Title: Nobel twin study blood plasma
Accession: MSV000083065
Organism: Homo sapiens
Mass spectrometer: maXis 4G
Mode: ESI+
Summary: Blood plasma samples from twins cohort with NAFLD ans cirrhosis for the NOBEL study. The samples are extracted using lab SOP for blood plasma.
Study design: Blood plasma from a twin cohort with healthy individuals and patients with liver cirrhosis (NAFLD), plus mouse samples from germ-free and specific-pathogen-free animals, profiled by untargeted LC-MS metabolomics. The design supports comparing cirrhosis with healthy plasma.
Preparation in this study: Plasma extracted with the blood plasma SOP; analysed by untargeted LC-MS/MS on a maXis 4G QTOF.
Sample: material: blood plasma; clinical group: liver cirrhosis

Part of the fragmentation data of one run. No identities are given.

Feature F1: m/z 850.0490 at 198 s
#ProductMz  Int.
175.987  4
204.939  3
245.934  10
317.938  4
319.932  4
394.991  4
412.169  4
412.910  4
451.951  10
563.960  5
578.062  5
655.979  4
675.977  9
693.996  7
808.002  100
809.005  21
845.008  5
850.055  23

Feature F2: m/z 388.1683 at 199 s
#ProductMz  Int.
80.945  13
172.944  11
223.063  25
243.057  18
244.967  16
285.079  11
286.150  13
312.012  13
317.885  25
344.993  13
345.158  12
350.148  12
356.140  42
357.133  23
374.158  40
374.323  12
375.162  12
388.173  100

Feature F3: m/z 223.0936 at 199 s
#ProductMz  Int.
91.054  78
97.065  98
112.083  74
123.114  70
143.005  89
149.029  94
149.055  83
150.095  74
158.926  74
160.040  91
162.974  80
164.044  100
164.117  70
168.068  70
177.057  70
178.060  76
212.106  80
223.096  74

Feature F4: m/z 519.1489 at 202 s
#ProductMz  Int.
95.010  13
167.086  12
173.016  13
183.956  13
222.005  12
222.988  13
317.042  12
343.118  87
344.122  20
359.153  15
416.060  11
442.484  22
451.501  14
471.161  12
498.496  23
507.499  100
507.768  11
519.144  84

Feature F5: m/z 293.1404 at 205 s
#ProductMz  Int.
91.052  13
158.081  13
183.103  17
193.003  12
197.107  18
211.088  20
224.105  17
227.117  22
231.120  16
240.112  21
245.120  14
254.128  15
257.124  15
284.132  28
285.126  16
286.129  32
287.144  21
293.139  100

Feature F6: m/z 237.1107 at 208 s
#ProductMz  Int.
83.021  7
115.007  8
121.099  7
135.080  7
149.020  8
175.025  6
177.026  7
177.092  20
179.145  7
187.050  7
188.016  12
191.016  9
191.085  10
194.862  6
212.998  9
215.038  6
219.112  6
237.114  100

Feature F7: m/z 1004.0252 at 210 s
#ProductMz  Int.
87.057  10
138.053  12
167.030  14
250.117  13
338.874  10
348.026  11
369.152  11
386.721  11
401.902  10
496.565  15
619.920  11
673.334  10
737.201  11
775.854  10
779.864  11
943.988  100
944.985  12
1000.516  10

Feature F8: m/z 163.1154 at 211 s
#ProductMz  Int.
84.956  7
97.992  16
101.095  9
119.069  11
119.986  9
133.007  8
137.055  15
139.981  5
140.048  6
149.061  13
151.064  12
163.114  100

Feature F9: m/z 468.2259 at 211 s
#ProductMz  Int.
86.095  12
168.139  17
183.008  12
187.044  8
190.998  8
211.130  12
213.010  13
253.075  7
278.878  10
292.192  100
293.212  12
293.694  12
302.107  10
321.118  10
338.829  9
353.193  10
379.016  8
389.078  8

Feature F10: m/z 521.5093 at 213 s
#ProductMz  Int.
95.016  14
160.995  11
178.126  14
242.939  10
245.981  10
264.052  13
306.873  10
331.967  12
376.100  10
405.036  10
451.486  12
498.498  51
498.994  11
499.487  13
507.498  100
508.002  33
508.513  11
515.328  11

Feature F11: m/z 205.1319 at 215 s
#ProductMz  Int.
140.997  13
144.043  22
145.046  14
145.108  18
159.117  18
162.008  12
163.039  21
163.079  12
163.112  14
164.033  21
164.120  27
169.119  14
171.012  19
178.119  29
181.066  17
181.127  11
196.133  14
205.130  100

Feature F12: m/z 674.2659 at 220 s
#ProductMz  Int.
159.116  14
171.120  4
185.134  4
217.126  4
245.155  4
275.110  7
309.220  8
325.217  17
327.231  25
328.237  6
341.191  4
359.204  56
360.206  19
480.224  25
498.235  44
499.238  15
500.235  8
674.269  100

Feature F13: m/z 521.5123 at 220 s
#ProductMz  Int.
131.088  32
160.995  21
237.116  18
253.136  18
271.209  31
285.225  31
295.203  31
299.781  18
301.218  32
313.218  34
319.227  33
326.111  21
331.223  52
349.235  51
451.491  25
498.487  28
507.492  100
509.996  23

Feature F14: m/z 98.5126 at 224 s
#ProductMz  Int.
77.983  28
77.997  37
78.999  39
80.986  38
87.004  100
90.989  48

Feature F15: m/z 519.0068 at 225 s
#ProductMz  Int.
168.909  18
216.975  15
251.075  16
320.097  19
384.982  15
395.482  19
403.084  16
448.688  16
456.089  15
462.493  20
472.072  16
498.493  30
498.991  23
507.502  100
508.000  25
508.520  20
511.837  15
517.317  27

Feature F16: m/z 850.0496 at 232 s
#ProductMz  Int.
175.992  5
181.159  3
229.925  4
247.937  3
299.925  4
318.927  3
348.988  4
451.968  4
563.968  4
652.226  4
655.972  6
675.980  9
693.963  3
808.002  100
809.006  18
839.264  3
845.594  3
850.052  23

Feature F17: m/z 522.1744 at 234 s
#ProductMz  Int.
111.067  7
183.958  8
211.085  7
246.929  7
286.138  7
302.154  52
303.155  7
330.983  7
346.144  100
347.143  21
413.148  8
498.494  13
498.995  13
507.503  30
508.007  9
509.999  10
516.516  13
522.180  53

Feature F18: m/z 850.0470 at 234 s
#ProductMz  Int.
227.976  3
236.957  7
244.923  4
284.877  4
299.929  5
319.935  10
328.967  3
344.005  4
411.943  5
492.082  4
543.965  5
552.021  4
588.033  3
675.983  13
676.987  4
808.001  100
809.004  22
810.004  4

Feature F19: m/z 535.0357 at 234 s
#ProductMz  Int.
84.961  17
183.953  10
188.075  47
191.082  10
209.019  10
232.957  9
235.947  10
241.161  9
274.933  10
293.959  18
301.986  15
302.990  88
303.986  17
319.988  13
347.967  15
348.977  30
360.211  9
535.032  100

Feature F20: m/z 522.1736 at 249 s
#ProductMz  Int.
153.026  12
175.988  15
216.802  12
224.942  11
302.158  32
346.138  66
350.237  14
385.809  12
406.940  12
459.097  11
475.513  13
498.488  16
498.983  13
507.498  87
508.998  13
509.993  14
516.452  11
522.176  100

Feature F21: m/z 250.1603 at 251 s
#ProductMz  Int.
91.054  13
105.035  16
105.073  22
145.971  13
155.090  15
163.025  13
182.081  16
189.072  19
190.017  14
191.089  36
191.967  13
203.086  11
208.964  11
213.082  11
217.102  13
218.107  18
233.133  100
234.136  33

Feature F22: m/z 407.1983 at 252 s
#ProductMz  Int.
100.075  8
123.081  7
133.104  5
180.096  8
194.094  10
221.160  5
222.090  18
223.091  6
224.131  22
227.140  6
283.149  9
315.000  7
338.253  6
347.081  9
354.285  14
395.128  8
405.211  6
407.193  100

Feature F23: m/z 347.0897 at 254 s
#ProductMz  Int.
168.045  4
226.086  6
227.120  7
240.087  7
241.098  5
246.988  5
253.077  8
255.112  17
256.116  5
258.920  4
273.006  5
273.050  4
274.069  6
283.109  17
284.111  7
315.134  38
316.130  7
347.091  100

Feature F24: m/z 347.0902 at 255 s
#ProductMz  Int.
84.083  5
111.084  5
131.001  4
131.087  6
143.004  5
149.085  6
208.997  5
216.073  4
229.072  5
247.044  4
291.088  5
291.132  9
295.078  4
307.212  5
308.217  5
313.029  5
315.144  6
347.090  100

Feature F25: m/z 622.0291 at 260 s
#ProductMz  Int.
204.973  2
227.927  2
232.916  3
241.944  2
247.931  4
254.925  2
285.956  2
287.950  2
291.939  2
329.958  3
331.957  2
349.969  2
393.969  3
413.982  3
455.990  3
477.991  4
540.004  10
622.031  100

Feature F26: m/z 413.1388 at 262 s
#ProductMz  Int.
82.944  7
142.940  100
144.936  19
145.064  10
154.075  8
157.110  9
171.116  7
227.179  8
253.201  7
253.283  7
271.144  7
272.218  7
296.014  7
351.165  8
353.170  10
354.860  7
377.093  7
413.140  17

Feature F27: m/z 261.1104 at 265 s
#ProductMz  Int.
107.949  14
113.959  10
131.003  10
135.954  13
145.073  12
155.104  9
171.199  15
182.966  11
191.090  10
204.089  12
205.099  18
217.926  11
219.095  13
220.030  12
230.103  12
235.087  10
259.148  10
261.114  100

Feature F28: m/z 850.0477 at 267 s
#ProductMz  Int.
154.997  5
165.941  4
182.971  4
216.948  4
227.924  7
245.938  4
269.938  4
299.931  4
606.730  5
635.981  4
675.972  8
693.989  5
807.902  5
808.003  100
808.496  4
809.003  17
809.999  5
850.045  35

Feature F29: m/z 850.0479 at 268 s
#ProductMz  Int.
175.985  3
227.926  2
236.959  3
250.923  2
359.952  3
409.945  2
411.939  4
432.948  3
440.011  2
543.975  3
563.959  4
693.997  3
800.229  2
808.005  100
808.999  11
810.004  4
845.931  3
850.046  26

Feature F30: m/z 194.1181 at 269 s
#ProductMz  Int.
112.005  10
117.092  11
133.092  11
135.005  7
136.047  9
136.113  9
177.032  14
183.019  8
194.120  100

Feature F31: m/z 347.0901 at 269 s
#ProductMz  Int.
76.071  8
121.067  8
125.999  7
129.051  6
132.972  6
190.121  10
197.115  8
211.140  11
214.030  12
226.085  9
241.080  7
258.051  9
289.046  11
290.052  8
297.143  6
342.911  9
345.220  8
347.088  100

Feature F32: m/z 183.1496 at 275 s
#ProductMz  Int.
84.962  13
90.936  13
113.965  29
116.965  12
119.012  12
121.100  13
123.083  11
124.083  36
131.973  10
141.961  42
143.961  21
147.053  11
156.139  100
157.143  27
159.968  26
164.061  10
167.146  10
183.152  58

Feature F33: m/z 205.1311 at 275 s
#ProductMz  Int.
100.984  16
116.997  15
121.011  16
122.069  21
145.106  14
146.107  17
151.042  16
162.911  17
162.951  13
163.116  58
166.141  19
169.093  14
178.121  31
179.129  23
181.010  16
181.128  17
197.133  18
205.130  100

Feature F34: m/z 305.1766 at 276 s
#ProductMz  Int.
123.119  8
140.012  7
147.080  9
152.084  12
157.019  13
189.073  10
202.068  7
203.000  11
203.041  8
209.031  7
222.102  8
262.124  8
266.981  10
272.150  8
274.090  9
276.134  28
303.029  8
305.178  100

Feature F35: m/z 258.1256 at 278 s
#ProductMz  Int.
95.085  19
119.084  29
124.994  14
126.022  31
127.071  14
134.037  21
145.100  15
155.083  15
159.001  16
160.991  19
165.071  22
183.079  30
187.057  14
203.033  18
207.056  14
211.076  100
212.079  37
222.164  15

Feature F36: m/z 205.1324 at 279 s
#ProductMz  Int.
84.960  13
112.012  6
141.070  9
143.166  10
147.084  13
159.006  6
163.033  8
163.117  35
165.116  10
169.084  9
178.117  7
181.082  7
196.130  11
203.061  9
205.134  100

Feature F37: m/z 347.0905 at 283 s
#ProductMz  Int.
84.080  5
87.046  6
102.087  6
134.098  6
137.059  6
169.114  5
216.827  5
219.008  8
234.179  8
235.135  5
251.050  8
256.936  6
288.159  7
291.113  6
293.191  9
305.086  6
309.114  7
347.089  100

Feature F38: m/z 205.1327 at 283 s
#ProductMz  Int.
80.926  18
123.077  9
163.114  31
175.012  16
177.975  17
178.092  14
179.010  7
179.140  16
181.131  18
193.098  10
201.991  15
202.046  12
205.134  100

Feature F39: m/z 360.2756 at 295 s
#ProductMz  Int.
85.030  47
120.092  11
150.899  8
158.927  14
163.148  16
170.123  8
180.102  8
192.982  8
197.153  9
203.010  9
216.118  7
256.235  10
289.840  11
330.163  8
345.205  7
348.198  8
356.898  10
360.281  100

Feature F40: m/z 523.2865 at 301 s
#ProductMz  Int.
144.085  13
165.088  13
184.074  12
225.094  13
321.927  14
345.239  14
346.187  12
347.257  39
348.261  15
365.082  13
377.023  13
401.050  13
432.116  13
498.494  20
507.496  34
508.002  12
521.275  28
523.285  100

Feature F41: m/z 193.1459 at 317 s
#ProductMz  Int.
82.064  19
83.074  100
121.007  20
123.009  15
135.039  8
135.051  11
136.937  24
139.018  16
150.091  16
151.026  16
152.950  16
156.036  18
174.917  8
175.061  17
185.984  18
189.016  12

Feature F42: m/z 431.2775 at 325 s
#ProductMz  Int.
76.039  3
123.115  3
151.112  3
165.061  3
175.114  3
199.152  4
225.056  3
228.082  3
241.193  5
257.199  3
278.151  5
317.028  3
342.291  4
368.975  3
412.281  7
412.328  3
415.690  3
431.280  100

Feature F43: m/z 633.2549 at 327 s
#ProductMz  Int.
164.095  7
217.105  8
225.100  9
227.120  10
239.119  7
240.124  13
255.115  7
257.126  8
267.112  7
271.147  11
283.106  7
299.102  7
299.139  80
300.143  13
309.118  9
427.162  12
429.176  9
633.255  100

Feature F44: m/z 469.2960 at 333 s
#ProductMz  Int.
158.079  5
159.117  7
161.134  5
175.149  5
201.165  8
215.181  5
339.272  13
408.256  12
414.301  100
415.304  26
426.273  5
432.312  40
433.310  5
450.323  11
451.285  6
451.784  6
452.251  12
454.296  11

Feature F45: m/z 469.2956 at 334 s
#ProductMz  Int.
158.081  9
189.162  9
201.163  28
215.181  9
229.162  9
245.077  16
321.262  12
339.268  14
340.277  12
408.256  9
414.302  100
415.305  28
426.268  9
432.309  34
433.309  9
450.324  14
452.251  11
454.290  26

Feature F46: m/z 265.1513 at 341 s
#ProductMz  Int.
83.086  11
95.087  27
107.084  15
107.859  11
109.104  19
113.986  19
137.132  11
172.077  10
178.079  12
178.135  10
196.959  10
199.108  11
205.090  18
209.117  16
243.036  13
245.138  15
254.145  100
263.156  11

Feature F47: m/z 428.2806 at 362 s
#ProductMz  Int.
133.068  16
149.095  13
151.114  16
175.107  13
175.147  13
203.038  22
212.154  13
215.193  13
227.074  13
292.196  15
297.202  14
325.031  20
327.977  17
335.239  23
353.258  18
367.081  13
416.961  13
428.275  100

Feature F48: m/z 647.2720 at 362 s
#ProductMz  Int.
87.040  12
157.104  13
181.109  15
190.079  18
192.992  15
211.124  18
227.077  24
227.119  23
240.129  13
299.136  39
352.188  17
442.171  17
443.197  13
532.623  12
622.144  15
644.015  15
644.237  21
647.275  100

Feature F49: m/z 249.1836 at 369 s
#ProductMz  Int.
95.084  10
113.967  13
119.085  9
122.058  6
124.091  20
131.053  8
131.976  13
132.963  13
135.081  20
139.006  8
140.034  10
173.013  9
193.122  7
207.108  7
212.048  10
243.006  12
247.252  19
249.182  100

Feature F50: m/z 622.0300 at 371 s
#ProductMz  Int.
212.916  4
224.962  3
227.927  3
228.909  3
229.922  3
243.942  3
252.927  3
267.942  8
269.941  3
291.930  3
311.944  3
331.954  4
415.970  3
437.192  15
438.202  4
539.996  3
558.019  4
622.029  100

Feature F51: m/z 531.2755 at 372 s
#ProductMz  Int.
111.045  3
118.088  3
119.086  100
120.090  13
133.066  17
134.069  3
235.151  3
243.107  2
261.108  2
263.127  7
264.134  2
281.138  2
307.120  3
397.199  7
398.205  3
411.177  3
412.178  2
531.276  20

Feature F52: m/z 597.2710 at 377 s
#ProductMz  Int.
166.965  9
220.096  9
225.049  9
225.102  13
238.125  15
252.125  15
297.123  47
311.143  76
312.149  8
313.158  15
330.165  20
360.906  8
390.183  9
403.174  8
410.812  8
418.807  9
453.174  9
597.268  100

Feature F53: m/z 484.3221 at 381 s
#ProductMz  Int.
111.054  14
119.083  12
124.936  11
126.022  14
129.046  13
137.064  11
171.032  11
185.023  12
186.105  22
245.083  15
273.111  14
368.034  15
397.249  13
440.334  100
441.335  90
446.203  15
481.278  14
484.319  63

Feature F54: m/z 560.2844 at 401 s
#ProductMz  Int.
122.028  46
154.000  79
158.969  22
178.001  55
195.020  30
195.058  19
223.017  40
245.085  22
291.054  23
300.009  20
304.268  49
322.948  25
332.266  26
333.262  40
485.160  24
485.246  42
505.231  22
560.286  100

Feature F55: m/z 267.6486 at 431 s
#ProductMz  Int.
86.097  74
104.110  57
109.104  48
119.089  27
127.111  44
143.010  30
155.052  38
161.011  31
163.015  32
180.964  34
181.108  31
184.070  66
189.019  37
191.168  37
197.101  28
224.105  28
240.099  100
262.008  30

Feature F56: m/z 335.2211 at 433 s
#ProductMz  Int.
119.089  49
125.057  50
132.965  45
137.059  63
141.074  55
145.120  41
151.117  41
192.111  54
195.001  68
197.042  49
212.114  42
219.977  47
249.178  72
260.222  53
269.135  41
301.109  59
316.237  43
333.196  100

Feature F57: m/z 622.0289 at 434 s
#ProductMz  Int.
104.107  4
162.948  4
227.928  5
240.102  4
247.936  4
265.941  3
267.945  5
269.939  7
274.932  4
353.955  4
363.292  4
393.960  6
475.990  6
477.977  5
510.220  4
540.003  14
620.285  7
622.029  100

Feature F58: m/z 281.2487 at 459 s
#ProductMz  Int.
95.085  52
97.102  81
111.117  62
131.001  94
133.099  68
135.118  44
149.128  50
151.141  37
163.018  43
167.051  42
184.073  98
185.081  72
190.961  46
240.108  65
257.110  36
263.239  100
271.137  37
281.250  68

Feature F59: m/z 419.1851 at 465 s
#ProductMz  Int.
85.067  11
155.014  11
190.883  11
217.196  10
223.094  13
246.193  10
261.185  11
263.233  10
273.255  11
293.163  13
327.187  11
330.092  15
355.231  13
367.187  36
402.177  11
417.215  14
417.289  28
419.184  100

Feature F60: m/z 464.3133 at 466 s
#ProductMz  Int.
153.052  14
155.010  35
173.022  22
202.119  24
243.030  14
247.145  22
269.279  20
292.307  69
293.300  29
310.313  20
331.263  34
362.673  15
413.681  20
422.228  15
425.298  19
446.314  16
447.355  20
464.309  100

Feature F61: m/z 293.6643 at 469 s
#ProductMz  Int.
95.050  27
104.108  60
108.958  22
116.986  22
118.920  20
119.082  23
136.932  49
141.065  27
154.943  44
164.002  25
180.962  39
210.974  30
240.099  100
244.092  22
264.913  22
265.993  24
271.159  27
291.241  23

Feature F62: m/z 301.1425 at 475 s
#ProductMz  Int.
107.090  5
112.991  4
169.017  7
169.091  5
182.098  5
184.076  14
187.912  6
194.078  4
197.151  5
199.091  8
200.110  5
211.083  5
216.869  4
248.940  4
259.173  5
272.156  6
299.148  7
301.142  100

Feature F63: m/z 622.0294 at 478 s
#ProductMz  Int.
228.909  4
241.953  3
243.943  3
245.937  4
289.942  3
290.924  5
319.214  3
331.955  3
341.305  4
365.308  3
375.964  3
411.978  3
455.982  4
477.990  3
540.005  7
558.016  3
619.395  3
622.031  100

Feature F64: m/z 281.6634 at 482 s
#ProductMz  Int.
86.098  23
97.103  12
104.105  10
110.102  5
118.919  6
125.001  21
136.934  6
139.033  8
148.039  6
149.013  6
162.946  16
164.141  6
167.041  7
180.963  6
184.075  25
198.967  12
216.980  7
240.101  100

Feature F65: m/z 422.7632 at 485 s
#ProductMz  Int.
83.088  24
85.030  37
132.965  16
143.095  13
146.101  16
148.994  13
163.008  17
165.033  15
204.081  17
264.866  14
343.197  19
360.303  20
367.198  100
368.197  20
388.104  14
402.717  23
419.255  18
420.197  16

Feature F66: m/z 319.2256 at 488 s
#ProductMz  Int.
85.107  19
121.100  10
188.024  11
227.197  6
241.100  9
246.029  12
263.092  12
277.209  6
299.147  6
301.248  7
303.243  12
317.096  8
319.223  100

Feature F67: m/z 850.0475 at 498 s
#ProductMz  Int.
104.110  8
162.952  7
183.957  7
184.074  15
229.990  5
236.965  6
319.930  9
367.165  5
369.068  5
430.193  6
523.951  5
546.347  6
551.231  9
655.977  13
807.999  100
809.006  17
843.141  6
850.046  13

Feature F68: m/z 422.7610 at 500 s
#ProductMz  Int.
123.011  23
127.114  22
138.011  25
154.922  23
184.071  36
254.881  27
279.165  24
280.148  21
339.230  29
343.202  38
344.203  23
367.193  100
368.181  27
369.237  21
386.202  21
387.318  50
392.145  27
419.259  40

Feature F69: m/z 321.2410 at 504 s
#ProductMz  Int.
109.076  5
145.014  3
165.129  3
190.166  4
192.110  4
198.957  4
235.169  4
240.106  4
256.029  3
281.127  4
283.161  4
287.235  4
301.166  4
303.306  2
304.133  2
319.195  4
319.225  17
321.240  100

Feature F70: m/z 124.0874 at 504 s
#ProductMz  Int.
123.050  10
123.087  4
123.120  6
123.970  5
124.038  7
124.086  100

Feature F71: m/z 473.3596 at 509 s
#ProductMz  Int.
83.083  5
93.071  4
97.100  4
123.116  9
146.104  5
187.159  5
190.176  5
251.206  5
276.044  5
293.199  5
315.168  5
331.145  5
341.249  5
415.254  5
436.246  5
437.340  10
455.348  5
473.353  100

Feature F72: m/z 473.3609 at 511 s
#ProductMz  Int.
95.089  11
121.102  17
159.082  10
185.140  18
215.143  11
217.163  11
219.141  10
229.204  13
241.202  10
335.236  14
361.230  14
377.268  10
437.336  12
455.364  11
462.126  10
471.161  11
471.364  10
473.363  100

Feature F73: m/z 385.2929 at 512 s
#ProductMz  Int.
109.100  60
121.100  81
132.968  45
140.027  49
170.995  100
185.094  42
211.154  43
215.147  43
227.102  48
249.142  46
282.968  42
284.170  51
327.228  45
329.255  58
331.299  45
338.346  48
365.268  48
383.023  46

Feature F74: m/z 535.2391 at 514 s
#ProductMz  Int.
146.105  9
184.071  34
223.098  8
244.178  10
259.176  11
264.264  8
321.103  8
330.146  12
333.236  8
370.238  8
380.197  8
423.256  8
499.332  11
514.413  9
515.372  9
517.411  8
533.377  25
535.238  100
